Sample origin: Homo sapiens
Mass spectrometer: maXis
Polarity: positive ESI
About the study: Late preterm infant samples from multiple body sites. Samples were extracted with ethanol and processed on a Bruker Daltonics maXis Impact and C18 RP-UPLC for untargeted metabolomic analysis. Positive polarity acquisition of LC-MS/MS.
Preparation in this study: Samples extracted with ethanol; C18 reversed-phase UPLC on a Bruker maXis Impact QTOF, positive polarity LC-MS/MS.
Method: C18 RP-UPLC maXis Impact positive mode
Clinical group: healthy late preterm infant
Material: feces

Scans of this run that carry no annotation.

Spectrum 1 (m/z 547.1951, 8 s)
strong (>30%): 337.104
medium (5-30%): 338.107 233.078

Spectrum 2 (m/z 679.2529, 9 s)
strong (>30%): 365.135 337.104
medium (5-30%): 366.138 338.106
weak (<5%): 367.140

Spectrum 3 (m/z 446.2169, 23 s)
strong (>30%): 132.101 86.097
medium (5-30%): 149.059 133.105
weak (<5%): 87.100

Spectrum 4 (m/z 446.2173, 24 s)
strong (>30%): 132.102 86.097
medium (5-30%): 149.059 133.105

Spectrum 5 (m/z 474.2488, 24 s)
strong (>30%): 132.102 86.097 163.075
medium (5-30%): 105.033 133.104 164.078
weak (<5%): 225.125 231.058

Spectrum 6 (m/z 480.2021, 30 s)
strong (>30%): 120.080 166.086
medium (5-30%): 149.059 121.084 167.090 131.048

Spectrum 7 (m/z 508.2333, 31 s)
strong (>30%): 120.080 166.086
medium (5-30%): 163.074 167.089 121.084 149.058
weak (<5%): 131.049 164.078 105.035 300.116 86.096 337.105

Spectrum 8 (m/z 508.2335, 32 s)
strong (>30%): 120.080 166.086
medium (5-30%): 167.087 163.075 166.055 149.059 121.085 337.099
weak (<5%): 126.055 131.050

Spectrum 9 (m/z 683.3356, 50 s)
strong (>30%): 366.139 467.250 365.136 437.240 338.109 337.106 277.191 335.197 307.202 305.186
medium (5-30%): 468.251 449.239 196.133 317.187 194.115 438.242 367.142 324.158 289.191 354.164 450.239 230.135 126.054 278.196 212.128 279.206 164.108 359.227 343.221 325.215 246.142 227.173 371.219 392.186 199.181 133.059

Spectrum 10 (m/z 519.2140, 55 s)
strong (>30%): 188.070
medium (5-30%): 205.097 189.073 146.059 230.137
weak (<5%): 159.092 277.191 206.100 437.241

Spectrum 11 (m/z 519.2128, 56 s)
strong (>30%): 188.070
medium (5-30%): 205.097 146.060 189.074 230.138 159.091
weak (<5%): 206.101 144.080 277.192 212.128 307.200

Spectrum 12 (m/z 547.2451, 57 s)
strong (>30%): 337.105 188.070
medium (5-30%): 338.109 205.097 233.077 189.074 146.060
weak (<5%): 144.080 231.169 339.108 159.092

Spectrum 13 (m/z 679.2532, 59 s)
strong (>30%): 365.137 337.105
medium (5-30%): 366.139 338.107 467.251
weak (<5%): 437.244 367.140 449.238

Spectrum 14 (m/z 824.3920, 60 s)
strong (>30%): 475.252 678.333 287.135 290.171 186.084 382.210 622.034 204.085 126.055
medium (5-30%): 400.218 679.334 269.125 389.166 476.258 490.212 457.242 259.140 603.302 585.289 215.140 371.195 824.393 188.068 458.224 383.208 472.204 660.315 390.168 189.119 270.124 187.142 558.294 370.174 158.093 586.294 401.223

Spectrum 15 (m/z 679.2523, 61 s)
strong (>30%): 365.136 337.104
medium (5-30%): 366.141 338.107
weak (<5%): 367.142

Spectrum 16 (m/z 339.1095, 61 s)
strong (>30%): 337.105 120.081 156.077 105.033 110.070 163.076
medium (5-30%): 72.083 169.018 171.077 103.053 157.081 149.012 151.006 128.108 131.005 215.023 245.069 225.121 339.109 146.060 303.152 285.132 252.146 167.023 121.084 217.075 298.152
weak (<5%): 153.065 176.106

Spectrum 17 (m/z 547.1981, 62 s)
strong (>30%): 337.105
medium (5-30%): 338.108 233.078 188.071

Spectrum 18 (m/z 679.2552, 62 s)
strong (>30%): 365.136 337.105
medium (5-30%): 366.139 338.107
weak (<5%): 367.141

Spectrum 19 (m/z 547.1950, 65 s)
strong (>30%): 337.105
medium (5-30%): 338.108 233.078

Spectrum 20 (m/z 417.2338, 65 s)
strong (>30%): 144.102
medium (5-30%): 149.060 133.057 233.078 105.033
weak (<5%): 98.094 239.002

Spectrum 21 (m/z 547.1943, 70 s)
strong (>30%): 337.105
medium (5-30%): 338.108 233.078

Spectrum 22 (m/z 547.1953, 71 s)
strong (>30%): 337.105
medium (5-30%): 338.107 233.078

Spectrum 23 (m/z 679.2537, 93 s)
strong (>30%): 365.137 337.104
medium (5-30%): 366.140 338.109
weak (<5%): 367.140

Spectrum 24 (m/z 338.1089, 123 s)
strong (>30%): 338.109 105.034 215.022 149.013
medium (5-30%): 169.016 149.059 197.016 129.104 167.024 131.000

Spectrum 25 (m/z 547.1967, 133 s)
strong (>30%): 337.106
medium (5-30%): 338.109 233.079

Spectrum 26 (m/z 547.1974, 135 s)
strong (>30%): 337.106
medium (5-30%): 338.110 233.079

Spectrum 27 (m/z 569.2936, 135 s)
strong (>30%): 323.198
medium (5-30%): 324.201 371.219 164.108 245.186 277.192 353.211 210.114 196.132 389.233 230.138
weak (<5%): 533.273 354.210 323.151

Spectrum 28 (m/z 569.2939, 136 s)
strong (>30%): 323.198
medium (5-30%): 324.201 164.107 371.218 210.113 245.186 353.210 277.191 389.229 196.133
weak (<5%): 230.139 533.273 551.284

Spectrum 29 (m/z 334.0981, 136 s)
strong (>30%): 149.060 105.033
medium (5-30%): 150.064

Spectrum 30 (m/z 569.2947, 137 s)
strong (>30%): 323.197
medium (5-30%): 324.200 164.107 353.208 371.219 196.134 245.187 389.230 230.139 277.191 210.113 533.274
weak (<5%): 551.290 325.206 372.223

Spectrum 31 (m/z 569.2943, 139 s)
strong (>30%): 323.197
medium (5-30%): 324.201 196.133 371.219 353.208 164.107 245.187 389.230 277.192 230.139 533.274 210.113
weak (<5%): 372.222 86.097 212.128 354.212 186.112

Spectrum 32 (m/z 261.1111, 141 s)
strong (>30%): 120.081
medium (5-30%): 116.071 149.012 103.056 131.001 121.084 167.026

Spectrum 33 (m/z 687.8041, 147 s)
strong (>30%): 217.118
medium (5-30%): 316.101 179.034 126.056 218.120 186.076 127.041 398.243 676.355 204.086
weak (<5%): 213.124 470.226 171.113 334.116 130.052 488.245 587.304 665.307 300.117 337.106 86.098

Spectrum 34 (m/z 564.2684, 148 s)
strong (>30%): 323.198 217.118
medium (5-30%): 371.218 196.134 353.208 164.107 389.231 552.233 210.114 230.139 251.127 86.097 245.187 277.191 337.107 533.273
weak (<5%): 392.190 194.120 335.198 218.122 305.109 551.281 212.129 70.066 553.241 257.183 186.113

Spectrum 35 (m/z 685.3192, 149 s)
strong (>30%): 217.119
medium (5-30%): 218.123 199.107
weak (<5%): 70.066 126.054 86.097 502.728 185.080 511.708

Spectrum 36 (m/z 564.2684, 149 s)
strong (>30%): 323.197 251.126
medium (5-30%): 371.220 217.118 196.132 353.208 245.186 337.106 389.231 230.138 164.106 86.097 517.127 252.127 552.226 210.111 533.279 127.038 194.112 213.125
weak (<5%): 218.123 392.193 199.108 186.111 322.143 185.080 200.121 352.146 257.187 335.197 155.082 404.093 147.080 212.127 295.152 338.111

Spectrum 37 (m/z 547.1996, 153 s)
strong (>30%): 337.107
medium (5-30%): 338.109 233.079 213.124
weak (<5%): 217.118 339.112

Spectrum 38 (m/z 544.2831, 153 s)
strong (>30%): 337.106
medium (5-30%): 338.110 213.124 233.079 217.120
weak (<5%): 332.164 149.059 120.082 219.080

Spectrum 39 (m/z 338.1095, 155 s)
strong (>30%): 338.110 143.119 201.121 151.006 84.081 215.023 86.097 105.032 131.002 169.018 110.071 141.102
medium (5-30%): 149.013 84.046 120.080 156.103 157.101 276.160 285.057 163.077 218.087

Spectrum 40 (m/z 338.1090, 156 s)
strong (>30%): 338.113 120.080 201.125 105.033
medium (5-30%): 143.118 149.009 129.104 110.071 86.096 149.064 130.087 215.025 160.992 259.147 247.049 156.106 131.004 197.012
